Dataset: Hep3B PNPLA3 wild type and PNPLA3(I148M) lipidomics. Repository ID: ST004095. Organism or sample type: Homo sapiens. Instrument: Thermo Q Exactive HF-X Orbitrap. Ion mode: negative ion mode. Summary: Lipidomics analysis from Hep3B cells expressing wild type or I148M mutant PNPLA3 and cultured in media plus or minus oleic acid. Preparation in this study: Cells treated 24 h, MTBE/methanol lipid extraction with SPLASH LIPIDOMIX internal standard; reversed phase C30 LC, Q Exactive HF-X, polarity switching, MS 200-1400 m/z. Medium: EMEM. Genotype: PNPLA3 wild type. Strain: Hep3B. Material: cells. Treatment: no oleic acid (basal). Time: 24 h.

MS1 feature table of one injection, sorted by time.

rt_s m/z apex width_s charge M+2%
682 200.645 2.0e5 10 - -
683 744.544 2.5e5 12 - -
683 221.644 2.3e5 5 - -
683 1648.070 2.3e5 5 - -
683 302.832 2.2e5 11 - -
683 1519.076 1.8e5 10 - -
684 221.394 2.8e5 5 - -
684 221.638 2.4e5 6 - -
684 823.548 2.4e5 7 - -
684 731.622 2.0e5 21 - -
684 1527.043 2.0e5 6 - -
684 200.640 1.9e5 17 - -
685 877.921 3.3e5 6 - -
685 764.121 3.3e5 8 3 -
685 1015.507 3.1e5 4 - -
685 1670.129 3.1e5 6 - -
685 1562.127 2.8e5 12 - -
685 1667.110 2.5e5 4 - -
685 311.168 2.5e5 17 - -
685 232.931 2.3e5 6 - -
685 758.400 2.1e5 10 - -
685 894.297 2.0e5 4 - -
686 1513.047 3.0e5 4 1 -
686 1601.063 2.3e5 12 - -
686 411.384 1.6e5 14 - -
687 299.919 2.4e5 8 - -
687 789.529 1.7e5 4 - -
687 1481.040 1.5e5 7 - -
688 815.507 2.3e5 11 - -
688 784.508 1.9e5 11 - -
688 809.229 1.9e5 8 - -
688 799.532 1.7e5 4 - -
688 727.647 1.4e5 18 - -
688 1602.068 1.0e5 7 - -
689 1587.138 1.8e5 8 - -
689 1508.079 1.0e5 6 - -
690 214.437 2.2e5 9 - -
690 214.135 1.4e5 24 - -
691 844.532 3.0e5 21 1 -
691 773.575 1.0e5 4 - -
